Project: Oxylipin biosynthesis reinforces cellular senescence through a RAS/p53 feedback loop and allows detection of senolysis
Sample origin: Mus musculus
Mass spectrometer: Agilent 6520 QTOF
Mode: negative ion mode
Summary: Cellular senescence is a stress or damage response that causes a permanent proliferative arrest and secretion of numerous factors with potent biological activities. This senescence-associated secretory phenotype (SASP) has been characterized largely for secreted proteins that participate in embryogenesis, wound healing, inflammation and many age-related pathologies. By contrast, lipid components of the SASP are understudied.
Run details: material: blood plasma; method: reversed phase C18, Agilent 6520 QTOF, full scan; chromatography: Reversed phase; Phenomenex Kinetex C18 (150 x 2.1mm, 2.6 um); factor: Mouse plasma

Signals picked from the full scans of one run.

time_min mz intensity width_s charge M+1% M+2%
29.98 695.578 1.1e3 15 - - -
29.98 947.802 1.0e3 9 - - -
29.98 613.533 9.8e2 16 - - -
30.00 654.090 1.4e3 30 - - -
30.00 707.593 1.4e3 21 - - -
30.00 151.108 1.4e3 9 - - -
30.00 190.944 1.4e3 21 - - -
30.01 777.664 1.9e3 18 - - -
30.01 743.138 1.8e3 39 - - -
30.01 751.584 1.7e3 7 - - -
30.01 973.769 1.6e3 18 - - -
30.01 1052.255 1.6e3 33 - - -
30.01 1007.774 1.6e3 15 - - -
30.01 848.703 1.5e3 12 - - -
30.01 975.793 1.5e3 10 - - -
30.01 243.145 1.4e3 6 - - -
30.03 691.586 1.5e3 6 - - -
30.03 645.565 1.4e3 9 - - -
30.03 996.080 1.1e3 10 - - -
30.03 1075.875 9.1e2 11 - - -
30.03 977.800 8.7e2 11 - - -
30.05 181.155 2.0e3 13 - - -
30.05 731.651 1.7e3 9 - - -
30.05 689.610 1.6e3 15 - - -
30.05 845.748 1.4e3 12 - - -
30.05 282.250 1.1e3 25 - - -
30.05 841.966 9.1e2 21 - - -
30.05 808.658 8.9e2 9 - - -
30.05 659.584 8.8e2 12 - - -
30.07 807.636 2.3e3 13 - - -
30.07 693.594 2.1e3 30 - - -
30.07 241.140 1.9e3 16 - - -
30.07 339.323 1.4e3 7 - - -
30.07 678.597 1.3e3 8 - - -
30.07 955.695 1.2e3 9 - - -
30.07 1119.872 1.1e3 14 - - -
30.07 1087.858 1.0e3 10 - - -
30.08 621.547 1.4e3 9 - - -
30.08 1112.977 1.4e3 35 - - -
30.08 523.436 1.3e3 10 - - -
30.08 424.420 1.3e3 9 - - -
30.10 149.010 2.5e3 78 - - -
30.10 634.616 1.9e3 15 - - -
30.10 185.081 1.7e3 22 - - -
30.10 224.028 1.5e3 8 - - -
30.10 118.058 1.1e3 7 - - -
30.10 995.080 9.0e2 15 - - -
30.12 821.644 1.9e3 13 - - -
30.12 909.670 1.8e3 12 - - -
30.12 1003.806 1.7e3 14 - - -
30.12 273.137 1.6e3 9 - - -
30.12 867.647 1.5e3 6 - - -
30.12 1057.864 1.3e3 13 - - -
30.13 674.638 1.5e3 34 - - -
30.13 749.654 1.4e3 7 - - -
30.13 135.080 1.2e3 9 - - -
30.13 989.814 1.1e3 9 - - -
30.13 323.215 9.9e2 8 - - -
30.13 177.089 8.9e2 12 - - -
30.15 125.024 2.1e3 169 - - -
30.15 493.456 1.8e3 5 - - -
30.15 101.023 1.7e3 65 - - -
30.15 109.029 1.2e3 22 - - -
30.15 167.139 1.2e3 17 - - -
30.15 301.165 9.7e2 15 - - -
30.15 915.782 9.4e2 7 - - -
30.17 751.603 2.2e3 5 - - -
30.17 593.521 1.9e3 12 - - -
30.17 721.598 1.8e3 14 - - -
30.17 835.656 1.5e3 9 - - -
30.17 931.768 1.2e3 15 - - -
30.18 661.607 2.4e3 26 - - -
30.20 437.421 2.5e3 27 - - -
30.20 591.551 2.3e3 11 - - -
30.20 804.587 2.0e3 9 - - -
30.20 479.449 1.9e3 11 - - -
30.20 84.012 1.5e3 7 - - -
30.20 605.549 1.4e3 16 - - -
30.20 339.281 1.4e3 9 - - -
30.20 655.087 1.0e3 25 - - -
30.22 819.625 2.3e3 27 - - -
30.22 860.605 1.7e3 8 - - -
30.22 935.739 1.6e3 9 - - -
30.22 1023.775 1.3e3 14 - - -
30.22 1091.869 1.2e3 14 - - -
30.22 862.763 1.1e3 9 - - -
30.22 753.576 1.0e3 8 - - -
30.23 714.612 1.4e3 14 - - -
30.23 705.615 1.1e3 9 - - -
30.23 723.563 1.0e3 11 - - -
30.23 933.762 9.9e2 9 - - -
30.23 564.533 9.1e2 6 - - -
30.23 692.601 8.7e2 10 - - -
30.25 620.596 2.4e3 76 - - -
30.25 634.610 1.8e3 13 - - -
30.25 691.609 1.8e3 29 - - -
30.25 814.538 1.4e3 10 - - -
30.25 662.608 1.2e3 11 - - -
30.25 295.224 1.2e3 16 - - -
30.25 975.820 1.1e3 9 - - -
